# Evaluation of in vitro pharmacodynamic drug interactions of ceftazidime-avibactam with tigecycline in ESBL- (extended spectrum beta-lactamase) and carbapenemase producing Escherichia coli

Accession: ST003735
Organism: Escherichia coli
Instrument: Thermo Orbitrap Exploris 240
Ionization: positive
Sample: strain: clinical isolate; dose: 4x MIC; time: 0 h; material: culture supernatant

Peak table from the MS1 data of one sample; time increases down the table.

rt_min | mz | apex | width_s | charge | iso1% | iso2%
5.55 | 394.197 | 1.5e6 | 8 | 1 | 25 | -
5.55 | 226.148 | 9.4e5 | 11 | - | - | -
5.55 | 226.147 | 6.4e5 | 8 | - | - | -
5.57 | 511.250 | 1.6e6 | 10 | - | - | -
5.57 | 490.185 | 1.4e6 | 7 | 1 | 23 | -
5.59 | 209.128 | 4.7e6 | 15 | 1 | 13 | -
5.59 | 575.321 | 1.8e6 | 9 | 1 | 24 | -
5.59 | 159.076 | 9.0e5 | 6 | - | - | -
5.59 | 467.261 | 7.4e5 | 9 | 1 | 36 | -
5.60 | 90.055 | 3.0e6 | 9 | - | - | -
5.60 | 343.234 | 1.3e6 | 8 | 1 | 19 | -
5.60 | 227.152 | 1.2e6 | 13 | - | - | -
5.60 | 588.302 | 9.8e5 | 9 | 1 | 26 | -
5.62 | 444.212 | 6.7e6 | 7 | 1 | 21 | 3
5.62 | 150.058 | 3.0e6 | 14 | - | - | -
5.62 | 373.160 | 2.7e6 | 16 | 1 | 17 | -
5.62 | 212.139 | 1.8e6 | 9 | 1 | 16 | -
5.62 | 669.359 | 9.4e5 | 6 | 1 | 54 | -
5.62 | 322.176 | 8.5e5 | 9 | - | - | -
5.62 | 512.254 | 7.1e5 | 8 | - | - | -
5.63 | 72.081 | 2.5e6 | 8 | - | - | -
5.63 | 596.339 | 2.0e6 | 10 | 1 | 26 | 7
5.63 | 667.318 | 5.8e5 | 6 | - | - | -
5.65 | 182.081 | 1.1e6 | 8 | - | - | -
5.65 | 589.322 | 1.0e6 | 6 | 1 | 43 | -
5.65 | 296.162 | 8.6e5 | 5 | - | - | -
5.66 | 344.193 | 7.3e5 | 7 | 1 | 16 | -
5.66 | 521.260 | 6.6e5 | 8 | 1 | 39 | -
5.68 | 295.156 | 9.8e5 | 5 | - | - | -
5.68 | 644.331 | 9.0e5 | 7 | 1 | 33 | -
5.68 | 118.068 | 5.9e5 | 12 | - | - | -
5.69 | 408.213 | 9.0e5 | 10 | 1 | 27 | -
5.69 | 132.105 | 6.6e5 | 13 | - | - | -
5.71 | 379.205 | 6.3e5 | 18 | - | - | -
5.71 | 69.070 | 5.8e5 | 19 | - | - | -
5.72 | 216.136 | 1.2e6 | 10 | - | - | -
5.74 | 452.250 | 3.2e6 | 7 | 1 | 26 | -
5.74 | 257.186 | 6.3e5 | 106 | - | - | -
5.75 | 227.102 | 4.6e6 | 12 | 1 | 13 | -
5.75 | 378.202 | 3.3e6 | 28 | - | - | -
5.75 | 488.318 | 1.8e6 | 8 | 1 | 20 | -
5.75 | 358.161 | 1.0e6 | 16 | - | - | -
5.75 | 255.158 | 9.5e5 | 9 | - | - | -
5.77 | 454.266 | 9.8e5 | 9 | - | - | -
5.77 | 119.083 | 6.7e5 | 14 | - | - | -
5.77 | 377.185 | 6.2e5 | 7 | - | - | -
5.79 | 236.168 | 1.8e6 | 16 | - | - | -
5.80 | 215.131 | 4.3e6 | 11 | - | - | -
5.80 | 329.149 | 1.7e6 | 11 | 1 | 27 | -
5.80 | 577.297 | 1.4e6 | 9 | 1 | 27 | -
5.82 | 314.218 | 4.1e6 | 9 | 1 | 17 | -
5.82 | 319.205 | 2.3e6 | 10 | - | - | -
5.82 | 74.060 | 5.7e5 | 14 | - | - | -
5.83 | 237.123 | 5.6e6 | 10 | 1 | 15 | -
5.83 | 546.349 | 3.8e6 | 16 | 1 | 29 | -
5.83 | 431.297 | 2.4e6 | 8 | 1 | 18 | -
5.83 | 592.333 | 9.1e5 | 10 | 1 | 53 | -
5.83 | 320.164 | 7.9e5 | 7 | - | - | -
5.83 | 228.417 | 7.7e5 | 8 | - | - | -
5.83 | 370.174 | 6.2e5 | 7 | - | - | -
5.85 | 169.133 | 1.2e6 | 12 | - | - | -
5.85 | 340.184 | 7.3e5 | 8 | - | - | -
5.85 | 442.238 | 6.0e5 | 13 | - | - | -
5.86 | 216.136 | 6.5e6 | 9 | 1 | 13 | -
5.86 | 356.158 | 1.5e6 | 7 | - | - | -
5.86 | 543.265 | 1.2e6 | 7 | - | - | -
5.86 | 253.095 | 6.6e5 | 7 | - | - | -
5.88 | 70.064 | 4.6e6 | 4 | - | - | -
5.88 | 329.134 | 1.8e6 | 15 | 1 | 21 | -
5.88 | 447.224 | 8.6e5 | 9 | - | - | -
5.89 | 141.066 | 2.2e6 | 8 | - | - | -
5.89 | 215.095 | 2.2e6 | 9 | 1 | 15 | -
5.89 | 441.234 | 2.1e6 | 17 | - | - | -
5.89 | 74.060 | 5.8e5 | 5 | - | - | -
5.91 | 374.228 | 4.0e6 | 7 | 1 | 20 | -
5.91 | 500.223 | 1.9e6 | 7 | 1 | 23 | -
5.91 | 588.360 | 1.8e6 | 7 | 1 | 29 | -
5.91 | 296.168 | 1.4e6 | 7 | - | - | -
5.91 | 348.203 | 9.5e5 | 8 | - | - | -
5.91 | 603.370 | 9.3e5 | 6 | - | - | -
5.91 | 403.255 | 7.7e5 | 6 | - | - | -
5.91 | 512.271 | 6.1e5 | 7 | - | - | -
5.93 | 500.307 | 2.7e6 | 7 | 1 | 25 | -
5.93 | 429.270 | 1.9e6 | 10 | 1 | 22 | -
5.93 | 566.318 | 1.7e6 | 6 | 1 | 30 | -
5.93 | 288.192 | 1.7e6 | 6 | 1 | 16 | -
5.93 | 502.323 | 1.5e6 | 7 | 1 | 21 | -
5.93 | 611.376 | 1.1e6 | 11 | 1 | 31 | -
5.93 | 136.076 | 1.0e6 | 7 | - | - | -
5.93 | 273.156 | 7.7e5 | 18 | - | - | -
5.93 | 714.354 | 6.9e5 | 8 | 1 | 41 | -
5.94 | 302.150 | 1.7e6 | 5 | - | - | -
5.94 | 182.081 | 1.3e6 | 11 | 1 | 21 | -
5.94 | 617.386 | 9.3e5 | 7 | 1 | 29 | -
5.94 | 352.187 | 8.1e5 | 7 | - | - | -
5.94 | 84.081 | 5.9e5 | 43 | - | - | -
5.96 | 488.307 | 3.4e6 | 6 | 1 | 21 | -
5.96 | 133.106 | 3.3e6 | 8 | - | - | -
5.96 | 495.281 | 3.0e6 | 6 | 1 | 24 | -
5.96 | 574.344 | 1.5e6 | 12 | 1 | 33 | -
